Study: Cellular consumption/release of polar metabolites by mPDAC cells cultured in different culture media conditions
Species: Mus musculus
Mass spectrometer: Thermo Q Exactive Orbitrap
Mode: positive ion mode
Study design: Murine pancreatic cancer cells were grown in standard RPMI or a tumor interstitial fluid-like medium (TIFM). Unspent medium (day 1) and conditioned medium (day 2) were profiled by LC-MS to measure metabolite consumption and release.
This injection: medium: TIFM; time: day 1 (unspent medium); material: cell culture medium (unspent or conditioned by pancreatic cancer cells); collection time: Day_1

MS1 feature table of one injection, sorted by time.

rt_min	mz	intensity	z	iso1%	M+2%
14.70	121.901	6.9e4	-	-	-
14.70	84.125	6.8e4	-	-	-
14.70	98.843	6.7e4	-	-	-
14.70	93.455	5.1e4	-	-	-
14.70	74.540	5.0e4	-	-	-
14.70	130.865	5.0e4	-	-	-
14.72	181.161	8.0e5	-	-	-
14.72	74.079	6.7e5	-	-	-
14.72	181.153	4.7e5	-	-	-
14.72	136.146	1.2e5	-	-	-
14.72	155.107	1.2e5	-	-	-
14.72	250.890	8.7e4	-	-	-
14.72	232.649	8.0e4	-	-	-
14.72	256.784	7.3e4	-	-	-
14.72	97.534	6.3e4	-	-	-
14.72	111.056	6.2e4	-	-	-
14.72	99.431	5.9e4	-	-	-
14.72	74.852	4.9e4	-	-	-
14.74	90.089	1.2e5	-	-	-
14.74	159.558	1.1e5	-	-	-
14.74	356.373	7.4e4	-	-	-
14.74	360.177	7.2e4	-	-	-
14.74	94.340	7.0e4	-	-	-
14.76	185.129	1.1e5	-	-	-
14.76	165.626	8.9e4	-	-	-
14.76	192.272	8.2e4	-	-	-
14.76	162.562	7.8e4	-	-	-
14.76	113.241	6.5e4	-	-	-
14.76	300.203	6.1e4	-	-	-
14.76	88.780	5.6e4	-	-	-
14.76	98.830	5.2e4	-	-	-
14.76	76.094	5.0e4	-	-	-
14.78	424.012	1.9e5	-	-	-
14.78	90.092	1.2e5	-	-	-
14.78	92.483	7.7e4	-	-	-
14.78	399.892	6.7e4	-	-	-
14.78	103.912	5.1e4	-	-	-
14.78	78.100	4.9e4	-	-	-
14.78	74.232	4.9e4	-	-	-
14.78	90.043	4.4e4	-	-	-
14.80	181.117	3.4e5	-	-	-
14.80	160.181	6.9e4	-	-	-
14.80	210.113	5.9e4	-	-	-
14.80	97.992	5.5e4	-	-	-
14.82	181.157	1.7e5	-	-	-
14.82	753.789	1.2e5	-	-	-
14.82	159.559	7.3e4	-	-	-
14.82	122.007	5.8e4	-	-	-
14.82	197.556	5.7e4	-	-	-
14.82	469.806	5.6e4	-	-	-
14.82	74.218	5.1e4	-	-	-
14.82	237.907	4.6e4	-	-	-
14.82	85.204	4.2e4	-	-	-
14.84	227.126	4.8e4	-	-	-
14.84	75.486	4.0e4	-	-	-
14.86	181.182	7.7e4	-	-	-
14.86	440.386	4.7e4	-	-	-
14.86	107.608	4.1e4	-	-	-
14.88	188.446	6.7e4	-	-	-
14.88	135.077	3.8e4	-	-	-
14.90	142.949	1.1e5	-	-	-
14.90	174.113	7.0e4	-	-	-
14.90	401.249	4.6e4	-	-	-
14.92	341.048	5.2e4	-	-	-
14.94	173.118	7.0e4	-	-	-
14.94	245.196	4.7e4	-	-	-
14.94	271.361	4.3e4	-	-	-
14.94	208.128	4.2e4	-	-	-
14.94	271.382	3.8e4	-	-	-
14.96	100.076	4.5e4	-	-	-
14.98	637.999	7.0e4	-	-	-
14.98	181.077	5.1e4	-	-	-
14.98	173.129	4.7e4	-	-	-
15.00	129.076	3.9e4	-	-	-
15.02	250.989	5.3e4	-	-	-
15.04	168.068	3.8e4	-	-	-
15.06	119.082	3.9e4	-	-	-
15.12	90.092	8.2e4	-	-	-
15.12	189.135	5.0e4	-	-	-
15.12	180.108	3.8e4	-	-	-
15.14	139.051	5.6e4	-	-	-
15.22	212.106	7.0e4	-	-	-
15.24	159.501	4.7e4	-	-	-
15.26	105.043	8.8e5	-	-	-
15.28	424.038	3.9e4	-	-	-
15.33	212.150	3.9e4	-	-	-
15.33	159.503	3.9e4	-	-	-
15.35	74.079	4.4e4	-	-	-
15.41	259.171	6.6e4	-	-	-
15.43	212.106	5.7e4	-	-	-
15.69	212.106	7.2e4	-	-	-
15.85	279.916	5.3e4	-	-	-
15.85	284.871	5.1e4	-	-	-
15.85	159.502	4.2e4	-	-	-
15.87	257.934	2.1e5	-	-	-
15.89	325.898	4.1e4	-	-	-
15.95	274.960	8.5e4	-	-	-
15.95	262.889	7.0e4	-	-	-
15.95	212.088	6.4e4	-	-	-
15.95	337.900	5.2e4	-	-	-
15.97	159.504	3.8e4	-	-	-
15.99	74.097	3.4e5	-	-	-
16.01	212.086	6.7e4	-	-	-
16.34	104.067	4.9e4	-	-	-
